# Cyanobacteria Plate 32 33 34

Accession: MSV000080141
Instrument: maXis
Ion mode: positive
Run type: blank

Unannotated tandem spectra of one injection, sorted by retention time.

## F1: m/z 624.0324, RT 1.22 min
248.913:4 331.956:3 351.962:3 393.972:7 413.975:5 415.967:3 455.985:3 475.994:7 476.996:3 477.985:8 540.006:10 558.016:7 622.029:100 624.034:3

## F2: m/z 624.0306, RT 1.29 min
274.930:4 288.930:3 289.947:6 331.956:6 351.958:6 393.971:4 413.976:6 455.987:8 475.992:6 477.989:8 540.006:14 541.004:3 558.018:7 622.029:100

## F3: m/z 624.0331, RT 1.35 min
204.971:3 309.953:2 331.951:5 353.955:3 393.969:4 413.977:3 415.967:3 475.993:5 477.991:3 540.008:12 558.012:6 622.029:100 622.108:3 624.031:4

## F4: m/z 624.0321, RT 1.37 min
289.940:3 290.924:2 329.960:4 353.962:4 393.971:4 413.975:3 415.969:5 455.991:4 475.994:7 477.990:7 540.006:13 558.015:6 622.029:100 624.031:2

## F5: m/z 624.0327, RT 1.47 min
309.949:3 331.951:4 333.948:4 352.950:3 393.968:3 413.974:5 415.977:4 455.989:3 475.991:7 477.986:8 540.005:10 558.013:5 622.029:100 624.029:4

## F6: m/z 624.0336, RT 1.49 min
289.940:3 329.956:3 331.953:5 333.949:3 351.959:4 393.971:4 413.977:5 415.968:6 455.986:7 475.994:4 477.989:6 540.004:13 558.011:5 622.029:100

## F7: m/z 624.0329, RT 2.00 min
269.936:4 311.951:3 329.958:3 331.954:6 353.956:3 393.971:3 413.972:4 415.973:4 455.990:5 475.992:5 477.989:6 540.006:14 558.014:4 622.029:100

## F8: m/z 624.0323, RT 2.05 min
269.935:4 274.929:3 289.937:3 331.953:6 354.939:3 393.973:7 413.978:5 455.984:5 457.984:3 475.993:8 477.989:5 540.008:12 558.010:6 622.029:100

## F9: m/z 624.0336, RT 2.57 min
289.947:4 290.926:3 291.940:3 331.954:4 351.958:3 393.970:8 413.979:6 415.972:4 455.988:8 475.995:6 477.985:6 540.005:10 558.015:7 622.029:100

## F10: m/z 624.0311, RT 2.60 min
269.937:3 289.942:5 291.931:3 331.954:5 333.945:3 393.967:9 415.973:4 455.985:3 475.990:7 477.992:6 540.006:11 541.011:3 558.018:4 622.029:100

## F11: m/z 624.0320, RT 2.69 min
289.942:3 290.924:3 351.959:3 393.973:8 413.975:4 415.974:3 455.986:9 457.980:3 475.992:6 477.987:9 540.003:17 558.019:5 622.029:100 624.028:4

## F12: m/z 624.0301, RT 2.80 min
247.932:5 309.954:4 311.945:3 329.963:3 351.958:4 393.966:7 413.974:5 455.988:5 475.992:7 477.992:7 540.004:11 541.010:5 622.029:100 624.032:5

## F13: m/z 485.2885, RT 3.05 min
158.082:32 227.140:32 254.100:43 319.242:35 337.252:65 412.280:50 413.278:37 430.294:59 448.299:46 449.315:30 466.317:100 467.317:31 470.283:39 483.342:21

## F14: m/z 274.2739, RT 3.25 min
256.263:6 274.273:100

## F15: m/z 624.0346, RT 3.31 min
125.990:5 269.936:5 291.945:4 331.951:4 351.960:4 393.971:7 413.972:3 455.989:7 475.993:3 477.989:9 540.007:10 558.008:4 622.028:100 624.040:3

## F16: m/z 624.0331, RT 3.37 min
289.945:4 292.924:4 331.951:8 393.969:8 413.977:5 455.987:6 475.989:5 477.984:11 478.987:4 540.009:12 558.018:6 622.029:100 622.115:6 624.033:7

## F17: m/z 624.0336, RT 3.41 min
204.974:3 268.925:3 289.945:3 292.919:3 309.953:4 393.973:6 413.979:5 415.973:4 455.984:8 475.992:4 477.989:8 540.003:14 558.016:7 622.027:100

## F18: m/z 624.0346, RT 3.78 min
287.951:4 289.938:3 331.954:4 351.965:4 393.973:6 413.979:6 455.984:4 475.992:7 477.985:6 540.006:12 558.015:5 622.029:100 622.119:4 624.032:4

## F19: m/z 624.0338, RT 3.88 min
267.941:4 289.942:4 331.952:5 333.946:3 351.959:5 373.962:4 393.976:10 413.975:4 415.974:5 475.992:10 477.988:9 540.004:13 558.011:7 622.029:100

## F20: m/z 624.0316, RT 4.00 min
245.933:4 268.990:4 287.943:4 309.944:4 331.953:6 351.959:5 393.969:6 413.974:7 475.993:10 477.990:6 540.004:12 558.018:6 559.013:4 622.029:100

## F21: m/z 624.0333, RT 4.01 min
309.954:3 329.956:4 331.951:5 333.958:4 393.970:9 413.974:4 414.971:3 415.972:3 455.994:8 457.992:4 477.991:4 540.003:13 558.015:8 622.028:100

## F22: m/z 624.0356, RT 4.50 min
274.932:4 289.942:5 292.919:4 331.952:7 351.965:5 373.969:5 393.967:9 455.987:8 475.993:8 477.989:6 540.005:16 558.013:8 622.028:100 624.033:7

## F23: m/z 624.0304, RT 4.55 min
247.932:3 269.937:4 287.945:3 290.930:3 291.938:3 311.943:3 329.961:4 331.955:4 393.968:5 413.975:4 475.991:4 540.004:12 558.021:8 622.029:100

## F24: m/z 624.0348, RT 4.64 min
269.932:3 289.941:4 290.930:5 291.940:5 329.956:3 393.970:6 413.974:6 415.970:4 455.981:4 457.983:4 475.994:10 540.003:18 558.009:8 622.030:100

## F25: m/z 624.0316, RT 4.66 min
204.973:3 267.943:4 290.926:3 352.948:3 353.949:3 393.969:7 413.979:8 415.972:4 455.979:3 475.991:5 477.984:5 540.004:11 558.014:4 622.030:100

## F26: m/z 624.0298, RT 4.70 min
289.950:4 291.941:4 331.954:4 351.958:3 393.967:5 413.976:4 415.970:3 455.988:6 475.992:8 477.991:4 540.005:11 558.011:8 622.029:100 624.037:5

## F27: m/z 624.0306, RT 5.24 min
311.948:4 329.955:4 351.962:4 373.969:4 391.977:5 393.972:7 413.976:6 415.973:5 475.992:5 477.984:10 540.006:12 558.017:4 622.028:100 624.033:5

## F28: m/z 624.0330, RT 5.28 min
229.918:4 290.927:4 331.949:6 373.959:4 393.973:6 413.974:4 415.969:6 455.989:5 475.993:7 477.988:5 540.006:15 558.018:8 622.029:100 624.038:5

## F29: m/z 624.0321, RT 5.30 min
245.938:7 288.931:3 309.951:5 331.953:9 354.231:3 393.973:7 415.972:7 455.995:7 475.993:11 477.984:8 540.008:14 558.016:10 622.028:100 624.031:5

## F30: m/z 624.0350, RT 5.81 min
245.939:4 289.939:4 331.954:4 351.974:6 353.958:5 393.968:9 413.975:7 415.971:3 457.986:4 475.997:4 477.992:9 540.007:16 558.018:4 622.029:100

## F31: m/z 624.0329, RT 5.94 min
168.008:4 245.930:3 269.934:6 331.953:4 351.962:7 393.971:9 413.979:4 415.978:7 455.984:4 475.996:12 477.986:7 540.005:13 558.012:5 622.029:100

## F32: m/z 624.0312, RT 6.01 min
289.945:4 311.948:3 331.949:9 353.956:3 393.967:5 415.975:4 455.986:7 475.986:4 477.989:3 540.006:11 541.008:2 558.013:3 622.028:100 624.032:2

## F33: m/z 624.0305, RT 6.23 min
204.975:5 269.938:5 331.950:5 393.969:13 413.967:5 415.971:6 455.988:5 475.990:17 477.991:10 540.005:12 541.009:6 558.013:13 622.028:100 624.034:5

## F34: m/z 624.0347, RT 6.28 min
269.933:3 287.946:3 290.926:3 292.923:4 329.959:3 333.937:3 393.969:4 455.985:5 475.990:4 477.986:8 540.006:19 559.022:3 622.029:100 624.030:4

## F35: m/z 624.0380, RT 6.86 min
289.941:3 331.952:3 333.944:2 393.974:2 415.969:3 455.988:2 475.991:3 477.986:4 478.989:2 540.006:15 541.006:2 558.016:4 622.030:100 624.031:2

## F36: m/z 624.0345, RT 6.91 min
269.936:7 287.949:6 289.946:4 331.949:7 351.954:7 393.971:9 455.989:4 475.995:5 477.988:9 494.010:5 540.003:21 558.016:10 622.029:100 624.032:5

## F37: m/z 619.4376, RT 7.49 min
148.131:31 186.961:21 269.934:27 290.927:26 329.963:41 331.955:67 393.967:45 413.970:20 415.968:38 455.987:46 457.986:23 477.985:81 540.003:100 558.017:40

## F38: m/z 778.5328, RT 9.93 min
117.091:100 161.118:56 175.133:57 233.175:52 389.253:46 433.275:54 505.333:55 549.363:61 563.377:59 651.429:52 665.443:48 710.469:50 723.489:55 778.534:83

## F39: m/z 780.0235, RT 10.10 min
173.117:21 175.132:21 447.293:19 549.356:26 563.374:26 593.388:18 607.400:27 651.428:19 665.446:21 723.485:27 767.512:18 777.545:24 778.282:39 780.023:100

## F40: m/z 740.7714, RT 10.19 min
115.077:76 117.092:71 161.117:63 175.133:100 389.249:71 447.292:85 505.333:75 549.361:90 563.375:89 607.401:77 621.417:86 679.460:58 723.487:87 737.498:78

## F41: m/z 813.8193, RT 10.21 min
117.091:79 161.117:45 173.117:56 175.133:58 389.251:53 505.337:55 607.403:100 651.433:66 665.444:85 695.458:46 709.472:62 723.490:51 767.511:51 813.817:67

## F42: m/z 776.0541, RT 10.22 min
115.076:57 117.091:55 161.117:70 175.133:82 505.335:63 549.363:73 563.375:62 593.388:64 607.407:80 621.417:58 651.429:64 665.446:100 723.486:78 767.513:81

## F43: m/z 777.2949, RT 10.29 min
117.092:63 161.118:58 175.133:64 433.277:78 491.322:56 505.332:63 549.362:93 563.375:79 593.384:63 607.402:100 665.445:77 709.471:80 723.484:66 777.292:77

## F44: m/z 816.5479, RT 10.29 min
115.076:26 117.093:54 505.333:26 584.384:27 607.400:38 709.471:38 723.483:35 780.028:27 813.567:34 813.815:51 814.073:38 814.561:28 814.812:77 816.550:100

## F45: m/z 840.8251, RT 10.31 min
117.092:45 161.115:65 173.117:45 175.132:64 447.294:51 549.360:47 593.386:55 607.402:55 651.427:47 709.468:61 753.502:52 781.525:42 811.539:45 840.825:100

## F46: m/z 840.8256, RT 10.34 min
115.075:52 117.092:68 173.117:64 175.132:53 491.316:53 549.358:73 593.382:61 607.400:54 651.429:70 665.436:59 709.467:62 767.509:53 781.533:61 840.821:100

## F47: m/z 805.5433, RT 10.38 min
117.092:35 161.117:35 173.117:30 233.176:27 549.365:31 607.399:43 651.431:34 709.472:29 723.483:28 767.513:40 802.029:27 802.810:40 803.067:30 805.543:100

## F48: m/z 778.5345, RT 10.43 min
117.092:24 175.134:23 491.322:23 505.335:33 549.362:32 563.377:33 607.403:57 621.418:29 651.429:28 665.446:39 709.468:23 723.487:33 774.276:22 778.534:100

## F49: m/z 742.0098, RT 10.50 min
175.132:42 233.176:52 389.250:43 505.336:46 549.362:68 563.377:61 607.403:73 621.417:54 665.442:67 679.455:54 709.473:47 723.481:65 737.500:84 742.006:100

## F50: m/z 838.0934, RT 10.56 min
115.076:55 117.091:77 173.118:51 175.133:70 433.277:72 491.320:54 549.359:79 607.401:92 651.427:83 665.441:61 709.470:100 723.484:56 767.517:53 825.553:52

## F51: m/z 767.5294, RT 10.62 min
115.076:64 117.092:100 161.117:59 175.134:63 505.334:73 549.361:87 563.377:61 607.405:85 621.419:92 665.443:73 723.481:64 765.265:58 765.516:84 767.526:100

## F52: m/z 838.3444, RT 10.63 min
115.075:83 117.092:56 173.116:61 205.142:60 433.277:71 505.335:59 562.368:58 593.385:58 607.404:65 651.433:100 665.444:59 709.471:74 723.490:60 767.515:76

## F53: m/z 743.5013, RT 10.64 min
117.090:28 491.318:21 505.335:27 549.359:21 563.377:29 607.402:27 621.419:23 665.439:36 679.458:20 709.469:17 723.487:19 724.487:19 741.761:25 743.500:100

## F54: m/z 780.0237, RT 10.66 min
505.335:16 549.360:22 563.378:17 607.402:22 621.418:19 651.432:16 665.444:24 679.458:17 709.471:23 723.487:24 777.293:16 777.543:21 778.282:30 780.026:100

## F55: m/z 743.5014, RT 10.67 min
117.091:18 447.294:22 491.320:17 505.334:18 563.378:22 607.403:18 621.422:18 651.430:16 665.444:24 679.461:21 723.486:25 737.504:16 741.763:29 743.502:100

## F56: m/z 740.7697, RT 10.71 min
175.135:53 447.292:89 491.320:89 505.336:58 549.361:79 563.374:100 607.404:74 621.421:82 651.431:48 665.443:86 709.470:61 723.486:74 737.499:56 737.756:47

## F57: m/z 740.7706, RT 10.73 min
117.092:57 175.133:47 447.294:59 491.317:53 505.336:83 549.360:81 563.377:79 607.404:83 621.421:78 665.445:100 679.460:63 709.475:49 723.485:64 724.485:47

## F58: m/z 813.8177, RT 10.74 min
117.091:100 433.276:78 447.296:66 491.321:62 549.361:77 593.391:69 607.404:77 651.433:67 665.449:90 695.459:65 709.468:71 723.487:88 768.519:77 813.823:79

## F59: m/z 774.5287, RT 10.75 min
117.091:99 161.116:85 175.134:94 491.319:62 505.336:59 549.363:100 563.378:62 607.404:97 621.419:61 651.428:76 665.446:79 709.467:73 723.484:95 767.513:66

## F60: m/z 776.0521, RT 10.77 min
117.092:50 175.133:56 433.277:65 447.294:54 489.321:50 505.335:94 549.362:91 607.401:86 621.420:61 651.427:62 665.442:83 709.470:82 723.489:100 767.518:73
